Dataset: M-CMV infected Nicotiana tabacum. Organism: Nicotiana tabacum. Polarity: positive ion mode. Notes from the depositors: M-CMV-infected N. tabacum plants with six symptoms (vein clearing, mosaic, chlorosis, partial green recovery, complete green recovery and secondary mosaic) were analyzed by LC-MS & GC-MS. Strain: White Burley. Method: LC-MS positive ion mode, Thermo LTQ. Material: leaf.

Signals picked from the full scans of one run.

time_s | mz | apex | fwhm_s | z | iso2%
241 | 221.3 | 5.7e4 | 4 | - | -
241 | 92.2 | 3.1e4 | 17 | - | -
241 | 408.2 | 1.5e4 | 6 | - | -
241 | 494.3 | 1.3e4 | 4 | - | -
241 | 247.2 | 2.8e4 | 3 | - | -
241 | 511.4 | 2.0e4 | 4 | - | -
241 | 289.2 | 1.5e4 | 7 | - | -
242 | 225.2 | 6.4e4 | 2 | - | -
242 | 346.1 | 6.2e4 | 2 | 1 | -
242 | 224.1 | 5.0e4 | 3 | - | -
242 | 226.2 | 2.5e4 | 4 | - | -
242 | 282.2 | 2.1e4 | 2 | - | -
242 | 469.4 | 1.5e4 | 7 | - | -
242 | 470.5 | 1.5e4 | 3 | - | -
242 | 351.3 | 1.4e4 | 2 | - | -
242 | 389.3 | 1.3e4 | 7 | - | -
242 | 248.2 | 1.3e4 | 3 | - | -
242 | 313.2 | 2.4e4 | 2 | - | -
242 | 233.2 | 1.5e4 | 7 | - | -
242 | 829.6 | 1.4e4 | 5 | - | -
243 | 246.1 | 6.6e4 | 3 | - | -
243 | 147.1 | 2.7e4 | 61 | - | -
243 | 132.1 | 2.3e4 | 79 | - | -
243 | 526.3 | 1.9e4 | 3 | - | -
243 | 230.2 | 1.8e4 | 3 | - | -
243 | 380.3 | 1.6e4 | 3 | - | -
243 | 394.4 | 1.5e4 | 11 | - | -
243 | 512.4 | 1.4e4 | 3 | 1 | -
243 | 251.2 | 2.6e4 | 2 | - | -
243 | 837.5 | 2.4e4 | 4 | - | -
243 | 232.0 | 2.1e4 | 5 | - | -
243 | 474.5 | 2.1e4 | 5 | - | -
243 | 523.4 | 2.0e4 | 2 | - | -
243 | 368.4 | 1.5e4 | 4 | - | -
243 | 841.3 | 1.4e4 | 2 | - | -
243 | 369.4 | 1.3e4 | 4 | - | -
244 | 805.3 | 2.3e4 | 3 | - | -
244 | 806.5 | 2.0e4 | 3 | 1 | -
244 | 879.1 | 1.5e4 | 2 | - | -
244 | 867.6 | 1.5e4 | 7 | - | -
244 | 553.3 | 1.4e4 | 3 | - | -
244 | 105.2 | 4.1e4 | 4 | - | -
244 | 548.0 | 3.7e4 | 2 | - | -
244 | 549.1 | 2.5e4 | 2 | - | -
245 | 192.1 | 2.7e4 | 4 | - | -
245 | 318.2 | 1.7e4 | 2 | - | -
245 | 505.5 | 1.5e4 | 5 | - | -
245 | 334.2 | 1.3e4 | 5 | - | -
245 | 392.2 | 3.1e4 | 3 | - | -
245 | 189.1 | 2.5e4 | 9 | - | -
245 | 562.2 | 1.4e4 | 5 | - | -
245 | 480.4 | 1.4e4 | 3 | - | -
246 | 235.1 | 3.8e4 | 4 | - | -
246 | 790.6 | 3.3e4 | 3 | 1 | 25
246 | 840.5 | 3.3e4 | 4 | - | -
246 | 536.2 | 2.2e4 | 10 | - | -
246 | 482.1 | 1.7e4 | 2 | - | -
247 | 845.6 | 6.3e4 | 2 | - | -
247 | 249.2 | 3.9e4 | 2 | - | -
247 | 242.1 | 3.7e4 | 4 | - | -
247 | 85.0 | 3.0e4 | 89 | - | -
247 | 268.2 | 2.8e4 | 3 | - | -
247 | 92.1 | 2.6e4 | 13 | - | -
247 | 179.2 | 2.2e4 | 9 | - | -
247 | 269.2 | 1.9e4 | 2 | - | -
247 | 874.3 | 1.6e4 | 2 | - | -
247 | 875.4 | 1.5e4 | 3 | 1 | -
247 | 829.7 | 2.2e4 | 2 | - | -
247 | 243.2 | 1.6e4 | 7 | - | -
247 | 539.5 | 1.6e4 | 3 | - | -
247 | 880.1 | 1.5e4 | 5 | - | -
247 | 827.6 | 1.5e4 | 2 | - | -
247 | 528.4 | 1.3e4 | 3 | - | -
247 | 468.3 | 1.3e4 | 4 | - | -
247 | 684.5 | 1.3e4 | 15 | - | -
248 | 837.0 | 3.6e4 | 4 | - | -
248 | 298.2 | 2.6e4 | 2 | - | -
248 | 440.6 | 2.0e4 | 8 | - | -
248 | 316.2 | 1.8e4 | 2 | - | -
248 | 493.7 | 1.4e4 | 7 | - | -
248 | 86.3 | 4.3e4 | 5 | - | -
248 | 208.0 | 3.4e4 | 2 | - | -
248 | 518.3 | 1.4e4 | 4 | - | -
248 | 264.2 | 1.3e4 | 5 | - | -
249 | 492.5 | 2.0e4 | 6 | - | -
250 | 233.4 | 3.0e4 | 2 | - | -
250 | 251.2 | 2.2e4 | 2 | - | -
250 | 363.2 | 1.9e4 | 3 | - | -
250 | 155.1 | 1.8e4 | 11 | - | -
250 | 520.1 | 5.7e4 | 2 | - | -
250 | 305.2 | 3.7e4 | 3 | - | -
250 | 340.1 | 2.4e4 | 3 | - | -
250 | 133.0 | 2.3e4 | 52 | - | -
250 | 827.4 | 1.9e4 | 3 | - | -
250 | 500.6 | 1.7e4 | 3 | - | -
250 | 575.4 | 1.5e4 | 3 | - | -
250 | 441.3 | 1.4e4 | 2 | - | -
250 | 436.4 | 1.3e4 | 4 | - | -
250 | 531.2 | 6.3e4 | 2 | 1 | 26
250 | 821.9 | 4.1e4 | 2 | - | -
250 | 299.2 | 4.0e4 | 2 | - | -
250 | 969.1 | 3.4e4 | 3 | - | -
250 | 525.4 | 3.4e4 | 2 | - | -
250 | 560.2 | 2.7e4 | 4 | 1 | -
250 | 519.4 | 2.0e4 | 3 | - | -
250 | 584.2 | 2.0e4 | 2 | - | -
250 | 345.4 | 1.9e4 | 2 | - | -
250 | 585.2 | 1.6e4 | 3 | - | -
250 | 750.5 | 1.5e4 | 3 | - | -
250 | 238.2 | 1.4e4 | 3 | - | -
250 | 576.3 | 1.4e4 | 5 | - | -
251 | 309.1 | 4.9e4 | 2 | - | -
251 | 555.4 | 4.2e4 | 3 | 1 | -
251 | 389.3 | 3.7e4 | 2 | - | -
251 | 505.3 | 3.5e4 | 3 | 1 | -
251 | 968.7 | 2.9e4 | 3 | - | -
251 | 390.4 | 2.9e4 | 4 | - | -
251 | 216.2 | 2.8e4 | 3 | - | -
251 | 499.9 | 2.6e4 | 5 | 1 | -
251 | 757.6 | 2.6e4 | 2 | 1 | -
251 | 970.4 | 2.4e4 | 3 | 1 | -
251 | 753.0 | 2.0e4 | 3 | 1 | -
251 | 291.2 | 1.7e4 | 3 | - | -
251 | 991.9 | 1.5e4 | 4 | - | -
251 | 805.4 | 5.8e4 | 3 | - | -
251 | 353.3 | 5.2e4 | 2 | 1 | -
251 | 241.2 | 4.5e4 | 3 | - | -
251 | 593.2 | 3.4e4 | 2 | 1 | -
251 | 499.5 | 3.3e4 | 3 | - | -
251 | 605.6 | 2.8e4 | 1 | - | -
252 | 606.4 | 2.8e4 | 2 | 1 | -
252 | 611.5 | 1.5e4 | 2 | - | -
252 | 618.0 | 1.3e4 | 3 | - | -
252 | 347.4 | 2.1e4 | 3 | - | -
253 | 302.2 | 2.9e4 | 2 | - | -
253 | 363.2 | 1.5e4 | 2 | - | -
253 | 796.5 | 1.4e4 | 2 | - | -
253 | 407.3 | 6.4e4 | 2 | 1 | -
253 | 402.2 | 5.1e4 | 2 | 1 | 23
253 | 341.4 | 4.7e4 | 3 | - | -
253 | 218.1 | 3.5e4 | 3 | - | -
253 | 836.6 | 3.0e4 | 5 | - | -
253 | 837.4 | 2.8e4 | 2 | - | -
253 | 240.2 | 2.2e4 | 4 | - | -
253 | 405.3 | 2.2e4 | 4 | - | -
253 | 303.4 | 1.7e4 | 4 | - | -
253 | 490.3 | 1.6e4 | 9 | - | -
253 | 406.3 | 1.5e4 | 4 | - | -
253 | 828.7 | 1.4e4 | 6 | - | -
253 | 194.2 | 4.7e4 | 3 | - | -
253 | 254.2 | 1.7e4 | 3 | - | -
253 | 215.1 | 1.7e4 | 3 | - | -
254 | 405.8 | 3.7e4 | 2 | - | -
254 | 255.2 | 3.4e4 | 2 | - | -
254 | 522.3 | 2.8e4 | 3 | - | -
254 | 356.2 | 2.6e4 | 3 | - | -
254 | 357.2 | 2.5e4 | 3 | - | -
254 | 489.4 | 1.8e4 | 6 | - | -
254 | 390.0 | 3.4e4 | 3 | - | -
254 | 257.2 | 2.2e4 | 2 | - | -
254 | 458.2 | 1.6e4 | 2 | - | -
254 | 388.8 | 1.3e4 | 3 | - | -
255 | 274.0 | 2.7e4 | 2 | - | -
255 | 806.5 | 4.9e4 | 4 | - | -
255 | 331.3 | 2.6e4 | 3 | - | -
255 | 276.1 | 2.5e4 | 2 | - | -
255 | 821.2 | 2.1e4 | 2 | - | -
255 | 261.2 | 1.6e4 | 2 | - | -
256 | 238.2 | 4.7e4 | 2 | - | -
256 | 124.0 | 4.4e4 | 60 | - | -
256 | 260.1 | 3.9e4 | 2 | - | -
256 | 115.1 | 2.7e4 | 24 | - | -
256 | 859.5 | 2.6e4 | 2 | 1 | -
256 | 375.4 | 2.5e4 | 3 | - | -
256 | 362.2 | 2.2e4 | 8 | - | -
256 | 179.1 | 2.1e4 | 10 | - | -
256 | 370.3 | 1.8e4 | 5 | - | -
256 | 838.5 | 1.8e4 | 3 | 1 | -
256 | 854.0 | 1.6e4 | 6 | 1 | -
256 | 411.3 | 1.6e4 | 5 | - | -
256 | 224.1 | 1.5e4 | 20 | - | -
256 | 428.3 | 1.4e4 | 18 | - | -
256 | 554.4 | 4.6e4 | 2 | - | -
256 | 810.7 | 2.2e4 | 5 | - | -
256 | 537.3 | 1.4e4 | 21 | - | -
256 | 237.2 | 3.3e4 | 3 | - | -
256 | 346.3 | 1.5e4 | 6 | - | -
257 | 433.4 | 3.0e4 | 2 | 1 | -
257 | 367.3 | 1.8e4 | 5 | - | -
257 | 512.1 | 1.3e4 | 3 | - | -
257 | 804.7 | 1.3e4 | 10 | - | -
257 | 954.6 | 7.0e4 | 2 | 1 | -
257 | 807.5 | 2.8e4 | 4 | 1 | -
257 | 273.2 | 2.3e4 | 5 | - | -
257 | 298.2 | 1.5e4 | 6 | - | -
257 | 976.8 | 1.4e4 | 4 | 1 | -
258 | 492.3 | 3.1e4 | 3 | - | -
258 | 824.3 | 2.5e4 | 2 | 1 | -
258 | 491.4 | 1.4e4 | 3 | - | -
258 | 669.6 | 2.7e4 | 1 | - | -
